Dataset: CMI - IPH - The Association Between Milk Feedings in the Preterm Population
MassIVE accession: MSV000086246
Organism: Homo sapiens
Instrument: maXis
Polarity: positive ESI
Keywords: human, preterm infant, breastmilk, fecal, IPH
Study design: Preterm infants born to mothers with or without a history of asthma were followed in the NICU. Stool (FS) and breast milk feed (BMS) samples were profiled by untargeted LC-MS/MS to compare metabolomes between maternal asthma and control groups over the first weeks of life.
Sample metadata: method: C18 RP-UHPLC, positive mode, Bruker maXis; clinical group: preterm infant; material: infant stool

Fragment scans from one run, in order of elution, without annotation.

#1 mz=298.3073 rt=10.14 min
<60.0450, 12>
<71.0845, 8>
<83.0860, 5>
<91.0531, 5>
<97.0633, 5>
<102.0911, 9>
<107.0845, 5>
<109.0625, 6>
<109.0999, 7>
<111.0785, 6>
<116.1064, 7>
<123.0800, 13>
<123.1162, 5>
<125.0580, 5>
<133.1000, 7>
<137.0929, 5>
<181.0833, 5>
<256.2600, 8>
<298.3077, 100>

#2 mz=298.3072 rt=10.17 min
<60.0463, 7>
<81.0696, 5>
<95.0843, 6>
<102.0893, 10>
<109.0636, 7>
<109.0989, 6>
<111.0435, 13>
<111.0784, 6>
<112.0483, 5>
<116.1039, 5>
<123.0781, 13>
<125.0578, 9>
<130.1229, 5>
<137.0931, 7>
<151.0729, 5>
<256.2570, 9>
<298.3064, 100>

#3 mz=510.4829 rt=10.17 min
<236.2344, 23>
<237.2385, 4>
<252.2654, 12>
<254.2443, 3>
<264.2655, 100>
<265.2690, 26>
<282.2755, 16>
<283.2772, 3>

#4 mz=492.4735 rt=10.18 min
<95.0844, 6>
<97.0629, 4>
<109.0988, 5>
<115.0743, 5>
<123.0395, 12>
<123.0778, 7>
<125.0575, 6>
<137.0565, 12>
<137.0953, 6>
<139.0724, 8>
<181.0829, 5>
<193.0807, 9>
<195.0978, 5>
<209.0767, 7>
<236.2354, 23>
<237.2381, 8>
<251.1232, 5>
<252.2650, 8>
<264.2653, 100>
<265.2683, 18>
<282.2751, 17>
<489.3863, 6>

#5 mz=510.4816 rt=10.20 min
<97.0633, 3>
<109.0995, 4>
<121.0619, 4>
<123.0403, 8>
<181.0808, 6>
<193.0822, 5>
<208.2034, 4>
<209.0779, 4>
<224.2349, 3>
<236.2343, 21>
<237.1073, 6>
<237.2387, 6>
<252.2654, 13>
<264.2662, 100>
<265.2690, 17>
<267.1191, 5>
<282.2758, 13>

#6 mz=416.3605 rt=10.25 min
<119.0848, 5>
<122.0726, 4>
<123.0791, 9>
<137.0569, 6>
<150.0657, 20>
<151.0735, 100>
<152.0786, 15>
<163.1099, 4>
<177.0899, 7>
<191.1043, 18>
<205.1180, 3>
<255.1200, 5>
<416.3591, 17>

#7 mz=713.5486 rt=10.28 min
<123.0404, 4>
<123.0797, 2>
<137.0563, 4>
<139.0739, 2>
<173.1518, 3>
<181.0810, 3>
<193.0803, 2>
<195.0968, 3>
<197.0772, 3>
<209.0742, 3>
<228.2010, 2>
<237.1085, 3>
<253.1001, 2>
<255.1171, 2>
<267.1179, 2>
<325.1578, 2>
<367.1652, 2>
<710.4760, 2>
<711.4132, 3>
<711.5309, 2>
<711.5690, 3>
<713.5464, 100>

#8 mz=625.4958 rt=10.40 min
<393.9671, 4>
<455.9816, 3>
<475.9876, 4>
<477.9842, 6>
<540.0002, 17>
<541.0037, 3>
<558.0127, 5>
<622.0228, 100>
<623.0253, 30>
<625.4951, 40>

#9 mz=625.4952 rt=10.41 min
<393.9665, 5>
<413.9729, 3>
<455.9823, 4>
<475.9883, 4>
<477.9836, 7>
<539.9996, 17>
<541.0035, 3>
<558.0097, 6>
<622.0228, 100>
<623.0260, 29>
<625.4955, 36>

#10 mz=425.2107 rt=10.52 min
<95.0845, 15>
<121.0619, 13>
<121.1002, 13>
<123.0411, 28>
<123.0788, 16>
<137.0551, 19>
<137.0941, 13>
<139.0713, 13>
<149.0943, 18>
<163.1114, 20>
<165.0892, 100>
<175.1090, 13>
<177.0882, 17>
<179.0650, 18>
<181.0811, 19>
<191.1036, 17>
<195.0952, 16>
<205.1188, 12>
<221.1113, 14>
<237.1074, 37>
<295.1470, 12>
<423.2345, 16>

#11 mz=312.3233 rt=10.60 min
<60.0460, 12>
<99.0429, 7>
<102.0893, 5>
<109.0996, 9>
<111.0430, 6>
<121.0616, 11>
<123.0422, 11>
<123.0783, 7>
<128.1082, 5>
<137.0558, 4>
<137.0921, 5>
<149.0583, 9>
<161.0952, 6>
<161.1334, 5>
<179.0660, 5>
<181.0842, 12>
<183.0617, 6>
<253.1395, 7>
<256.2591, 6>
<310.3066, 27>
<312.3226, 100>

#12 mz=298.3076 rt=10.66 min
<60.0456, 9>
<79.0536, 5>
<85.1013, 12>
<95.0845, 9>
<97.0629, 9>
<102.0921, 8>
<109.0642, 10>
<111.0440, 12>
<123.0813, 9>
<123.1134, 9>
<125.0571, 8>
<161.0923, 8>
<163.0750, 5>
<175.1092, 6>
<181.0874, 7>
<189.9746, 6>
<296.1178, 9>
<298.3059, 100>

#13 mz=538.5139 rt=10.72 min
<236.2347, 9>
<252.2659, 12>
<264.2656, 100>
<265.2689, 22>
<282.2768, 15>
<283.2792, 3>

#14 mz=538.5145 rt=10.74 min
<236.2351, 10>
<252.2659, 11>
<264.2658, 100>
<265.2690, 22>
<282.2760, 14>
<283.2795, 3>

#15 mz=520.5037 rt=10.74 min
<123.0398, 5>
<181.0817, 4>
<236.2346, 10>
<252.2659, 9>
<253.2706, 3>
<264.2655, 100>
<265.2680, 17>
<282.2770, 12>
<283.2799, 3>
<517.3819, 3>

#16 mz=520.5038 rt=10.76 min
<95.0482, 3>
<97.0637, 3>
<121.0997, 3>
<123.0399, 11>
<123.0792, 4>
<137.0545, 7>
<139.0727, 3>
<181.0825, 8>
<193.0815, 3>
<195.0973, 5>
<197.0740, 5>
<221.1118, 4>
<236.2350, 6>
<237.1074, 7>
<252.2663, 13>
<255.1153, 5>
<264.2658, 100>
<265.2691, 23>
<279.1154, 3>
<282.2747, 7>
<517.3741, 5>
<518.3748, 4>

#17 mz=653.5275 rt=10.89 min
<123.0403, 4>
<137.0567, 2>
<179.0654, 2>
<179.1018, 2>
<181.0830, 3>
<183.0594, 2>
<193.0821, 2>
<197.0758, 2>
<209.0773, 2>
<221.1131, 2>
<223.0909, 2>
<237.1072, 4>
<251.1244, 2>
<255.1195, 2>
<295.1489, 2>
<309.1248, 2>
<313.1601, 2>
<317.1693, 2>
<323.1422, 2>
<337.1587, 2>
<341.1526, 2>
<653.5263, 100>

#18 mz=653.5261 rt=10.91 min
<123.0400, 7>
<137.0566, 2>
<165.0511, 2>
<181.0796, 2>
<193.0828, 2>
<195.0983, 3>
<197.0776, 3>
<209.0749, 4>
<211.0918, 2>
<223.0911, 2>
<237.1070, 4>
<239.0861, 2>
<255.1174, 5>
<295.1526, 3>
<311.1427, 3>
<313.1602, 2>
<317.1666, 2>
<337.0998, 4>
<337.1592, 2>
<341.1534, 3>
<651.5101, 3>
<653.5251, 100>

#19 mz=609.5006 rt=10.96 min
<121.0611, 1>
<123.0394, 5>
<137.0543, 4>
<181.0804, 5>
<183.0615, 2>
<193.0815, 2>
<195.0970, 2>
<197.0765, 2>
<209.0728, 3>
<211.0930, 2>
<221.1090, 2>
<223.0925, 1>
<235.1281, 2>
<237.1036, 2>
<251.1216, 1>
<255.1182, 2>
<267.1177, 2>
<279.1164, 2>
<295.1492, 2>
<323.1414, 2>
<329.1517, 2>
<609.5007, 100>

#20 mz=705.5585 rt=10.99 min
<123.0404, 5>
<137.0565, 2>
<179.0636, 1>
<181.0812, 3>
<183.0598, 2>
<193.0833, 1>
<195.0966, 3>
<197.0742, 2>
<209.0759, 2>
<211.0913, 2>
<223.0941, 1>
<237.1083, 2>
<255.1167, 3>
<267.1129, 1>
<279.1164, 1>
<283.1154, 1>
<329.1515, 3>
<341.1510, 1>
<365.1310, 2>
<385.1780, 1>
<387.1949, 1>
<705.5568, 100>

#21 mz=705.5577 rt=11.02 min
<123.0400, 4>
<137.0570, 2>
<179.0670, 1>
<181.0813, 3>
<193.0814, 2>
<195.0977, 3>
<197.0753, 2>
<209.0759, 3>
<211.0926, 3>
<235.1300, 1>
<237.1075, 2>
<255.1189, 3>
<267.1184, 2>
<271.1139, 1>
<283.2612, 2>
<295.1475, 2>
<329.1535, 2>
<351.1729, 1>
<365.1342, 4>
<387.1925, 2>
<702.5320, 1>
<705.5574, 100>

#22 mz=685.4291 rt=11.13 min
<123.0398, 3>
<137.0540, 2>
<179.1008, 1>
<181.0807, 2>
<193.0837, 1>
<195.0960, 2>
<197.0767, 1>
<209.0744, 1>
<211.0921, 1>
<223.0915, 2>
<237.1067, 1>
<253.0997, 1>
<255.1171, 2>
<269.1322, 1>
<311.1446, 1>
<323.1429, 1>
<325.1584, 1>
<327.1346, 1>
<329.1518, 1>
<683.5220, 1>
<683.5917, 1>
<685.4287, 100>

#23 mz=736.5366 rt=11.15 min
<74.0960, 100>
<123.0413, 22>
<137.0558, 11>
<179.1020, 8>
<181.0815, 22>
<183.0623, 8>
<195.0965, 10>
<197.0775, 16>
<209.0751, 13>
<211.0895, 13>
<221.1123, 8>
<235.1268, 9>
<237.1103, 10>
<255.1156, 16>
<269.1331, 7>
<281.1350, 8>
<309.2765, 12>
<310.2807, 18>
<329.1529, 16>
<387.1975, 9>
<403.1932, 8>
<733.5603, 8>

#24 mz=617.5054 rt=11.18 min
<123.0399, 5>
<137.0545, 3>
<181.0823, 2>
<183.0587, 1>
<193.0817, 1>
<195.0947, 2>
<197.0743, 2>
<209.0780, 3>
<235.1278, 1>
<237.1078, 2>
<255.1142, 3>
<295.1472, 2>
<313.1594, 2>
<329.1545, 2>
<475.9941, 2>
<477.9835, 2>
<540.0024, 7>
<558.0149, 2>
<614.5482, 2>
<615.4846, 2>
<615.5303, 1>
<617.5053, 100>

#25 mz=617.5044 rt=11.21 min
<123.0397, 5>
<137.0560, 3>
<179.1045, 1>
<181.0799, 3>
<193.0820, 2>
<195.0964, 3>
<197.0751, 2>
<209.0773, 3>
<237.1045, 2>
<239.0866, 2>
<255.1162, 3>
<283.2596, 2>
<313.1583, 2>
<329.1508, 3>
<393.9693, 2>
<455.9903, 2>
<477.9863, 2>
<539.9971, 6>
<558.0114, 2>
<614.5467, 2>
<615.4882, 2>
<617.5061, 100>

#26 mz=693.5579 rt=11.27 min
<123.0402, 8>
<137.0553, 6>
<181.0797, 4>
<183.0596, 2>
<193.0817, 3>
<195.0950, 2>
<197.0746, 4>
<209.0777, 4>
<211.0913, 4>
<221.1125, 2>
<223.0919, 2>
<251.1249, 3>
<253.1024, 2>
<255.1174, 5>
<267.1137, 3>
<325.1586, 2>
<329.1536, 5>
<353.1561, 2>
<387.1949, 2>
<691.3359, 2>
<691.5209, 2>
<693.5586, 100>

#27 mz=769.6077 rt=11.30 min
<123.0406, 4>
<137.0560, 2>
<181.0811, 3>
<193.0838, 1>
<195.0953, 2>
<197.0751, 4>
<209.0777, 2>
<211.0911, 1>
<223.0931, 2>
<237.1067, 2>
<251.1244, 1>
<255.1154, 1>
<267.1204, 1>
<283.2628, 2>
<284.2616, 2>
<323.1408, 1>
<329.1533, 1>
<351.1758, 1>
<381.1830, 2>
<767.3922, 1>
<767.5812, 3>
<769.6099, 100>

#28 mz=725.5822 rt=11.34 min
<123.0400, 2>
<137.0553, 2>
<181.0819, 2>
<193.0813, 1>
<195.0980, 2>
<197.0762, 2>
<209.0767, 2>
<211.0909, 1>
<223.0890, 1>
<237.1078, 2>
<251.1199, 1>
<255.1181, 1>
<271.1158, 1>
<283.2594, 1>
<284.2638, 2>
<295.1458, 1>
<329.1519, 1>
<381.1820, 1>
<385.1800, 1>
<685.4304, 2>
<723.5526, 1>
<725.5831, 100>

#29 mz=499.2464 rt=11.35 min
<121.0620, 23>
<123.0400, 100>
<137.0559, 30>
<165.0509, 16>
<179.0678, 24>
<179.1037, 21>
<181.0815, 61>
<193.0801, 30>
<195.0993, 30>
<197.0773, 20>
<209.0762, 29>
<223.0913, 19>
<237.1074, 41>
<251.1200, 24>
<253.1021, 18>
<255.1182, 43>
<267.1199, 14>
<281.1338, 14>
<295.1468, 22>
<309.1636, 22>
<497.2681, 24>
<499.2432, 15>

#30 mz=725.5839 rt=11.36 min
<123.0398, 3>
<137.0560, 2>
<181.0814, 1>
<193.0822, 1>
<195.0965, 1>
<197.0794, 1>
<209.0752, 1>
<221.1138, 1>
<237.1079, 1>
<251.1246, 1>
<253.1014, 1>
<255.1186, 1>
<267.1164, 1>
<283.2592, 1>
<284.2641, 2>
<295.1485, 1>
<323.1450, 1>
<385.1816, 1>
<685.4302, 1>
<686.4317, 1>
<723.5526, 1>
<725.5842, 100>

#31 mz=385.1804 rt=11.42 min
<121.0610, 38>
<123.0402, 67>
<137.0574, 30>
<138.0614, 12>
<139.0708, 8>
<164.0786, 8>
<165.0491, 14>
<179.0660, 19>
<179.1037, 13>
<181.0797, 26>
<183.0620, 62>
<193.0790, 8>
<195.0970, 11>
<197.0756, 20>
<209.0769, 9>
<223.0920, 16>
<237.1091, 12>
<255.1173, 100>
<256.1208, 10>
<311.1438, 8>
<383.1957, 11>
<385.1792, 13>

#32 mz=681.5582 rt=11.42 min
<123.0401, 3>
<137.0553, 1>
<179.0667, 1>
<181.0804, 1>
<193.0806, 1>
<195.0988, 1>
<197.0752, 2>
<209.0759, 1>
<211.0922, 1>
<223.0902, 1>
<237.1088, 1>
<251.1240, 1>
<253.1001, 1>
<255.1171, 1>
<269.1322, 1>
<271.1113, 1>
<283.2609, 1>
<284.2640, 1>
<329.1561, 1>
<365.1411, 1>
<679.5427, 1>
<681.5585, 100>

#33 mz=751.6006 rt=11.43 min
<123.0399, 2>
<165.0510, 1>
<181.0829, 2>
<193.0806, 1>
<195.0964, 1>
<197.0763, 1>
<209.0782, 1>
<211.0894, 1>
<223.0926, 1>
<237.1068, 1>
<255.1176, 1>
<267.1186, 1>
<271.1136, 1>
<309.2755, 1>
<310.2784, 1>
<311.2816, 1>
<313.1594, 1>
<325.1602, 1>
<387.1937, 1>
<397.1757, 1>
<443.2139, 1>
<751.6002, 100>

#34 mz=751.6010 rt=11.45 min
<123.0407, 2>
<137.0560, 1>
<179.0674, 1>
<179.1038, 1>
<181.0835, 1>
<195.0969, 1>
<197.0784, 2>
<209.0756, 1>
<211.0897, 1>
<223.0906, 1>
<237.1090, 1>
<255.1198, 1>
<267.1153, 1>
<293.1331, 1>
<309.2761, 1>
<310.2773, 1>
<329.1587, 1>
<385.1792, 1>
<425.2085, 1>
<443.2216, 1>
<749.5827, 1>
<751.5998, 100>

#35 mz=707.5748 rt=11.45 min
<123.0408, 3>
<181.0811, 2>
<183.0590, 1>
<193.0840, 1>
<195.0971, 2>
<197.0769, 2>
<209.0770, 1>
<211.0914, 2>
<223.0916, 1>
<237.1088, 1>
<255.1200, 1>
<283.1116, 1>
<295.1492, 1>
<329.1519, 1>
<341.1541, 1>
<365.1370, 2>
<387.1986, 1>
<403.1886, 1>
<705.3671, 1>
<705.5573, 2>
<705.8117, 1>
<707.5744, 100>

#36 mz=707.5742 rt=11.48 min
<123.0406, 2>
<137.0566, 1>
<165.0512, 1>
<181.0813, 1>
<183.0627, 1>
<195.0970, 1>
<197.0751, 2>
<209.0771, 1>
<211.0927, 1>
<223.0900, 1>
<237.1080, 1>
<251.1206, 1>
<255.1186, 1>
<309.2768, 1>
<310.2800, 1>
<329.1606, 1>
<365.1365, 1>
<387.1929, 1>
<403.1916, 1>
<705.4594, 1>
<705.5573, 1>
<707.5735, 100>

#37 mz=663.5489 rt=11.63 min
<123.0407, 1>
<137.0564, 1>
<181.0829, 1>
<197.0768, 1>
<209.0754, 1>
<237.1088, 1>
<311.1424, 1>
<661.5283, 1>
<663.5490, 100>

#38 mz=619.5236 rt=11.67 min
<121.0604, 1>
<123.0412, 5>
<137.0567, 3>
<181.0839, 3>
<195.0983, 2>
<197.0775, 3>
<209.0757, 2>
<211.0939, 2>
<237.1071, 2>
<251.1207, 2>
<255.1183, 3>
<269.1347, 1>
<279.1161, 1>
<281.1342, 2>
<307.1498, 1>
<313.1609, 2>
<329.1533, 3>
<477.9885, 1>
<540.0015, 4>
<617.3411, 2>
<617.5040, 3>
<619.5236, 100>

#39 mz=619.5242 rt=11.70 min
<123.0402, 2>
<137.0566, 2>
<181.0817, 1>
<195.0984, 1>
<197.0774, 2>
<209.0768, 1>
<211.0927, 1>
<221.1125, 1>
<223.0917, 1>
<255.1205, 1>
<267.1201, 1>
<269.1360, 1>
<281.1336, 1>
<283.1182, 1>
<297.1271, 1>
<313.1622, 1>
<329.1533, 1>
<540.0015, 2>
<617.2703, 1>
<617.4447, 1>
<617.5042, 2>
<619.5242, 100>

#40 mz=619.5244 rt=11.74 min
<74.0958, 1>
<123.0411, 1>
<137.0555, 1>
<138.0639, 1>
<165.0495, 1>
<181.0808, 1>
<197.0790, 1>
<209.0772, 1>
<211.0923, 1>
<223.0917, 1>
<251.1256, 1>
<255.1191, 1>
<313.1595, 1>
<329.1578, 1>
<477.9931, 1>
<540.0011, 1>
<558.0168, 1>
<617.5032, 1>
<619.5244, 100>

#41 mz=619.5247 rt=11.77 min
<123.0407, 1>
<137.0560, 1>
<179.0668, 1>
<181.0815, 1>
<193.0831, 1>
<195.0988, 1>
<209.0755, 1>
<255.1181, 1>
<283.1145, 1>
<313.1584, 1>
<329.1544, 1>
<477.9866, 1>
<540.0009, 1>
<617.5048, 1>
<619.5242, 100>

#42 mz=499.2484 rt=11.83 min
<74.0957, 19>
<123.0413, 100>
<137.0569, 25>
<163.0717, 16>
<179.0661, 22>
<179.1034, 25>
<181.0816, 44>
<183.0617, 24>
<193.0809, 15>
<195.0957, 27>
<209.0737, 26>
<223.0917, 22>
<235.1272, 16>
<237.1088, 38>
<251.1227, 15>
<253.1041, 21>
<255.1194, 24>
<267.1181, 17>
<295.1479, 24>
<309.1661, 25>
<497.2708, 19>
<499.2463, 17>

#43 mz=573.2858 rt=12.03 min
<121.0629, 21>
<123.0410, 100>
<137.0568, 44>
<165.0503, 21>
<181.0827, 74>
<183.0644, 25>
<193.0834, 27>
<195.0975, 54>
<197.0769, 44>
<209.0775, 30>
<211.0926, 20>
<221.1141, 21>
<237.1098, 55>
<253.1424, 31>
<255.1198, 49>
<267.1210, 24>
<295.1536, 32>
<311.1444, 31>
<329.1581, 25>
<369.1840, 27>
<383.2041, 27>
<571.3049, 23>
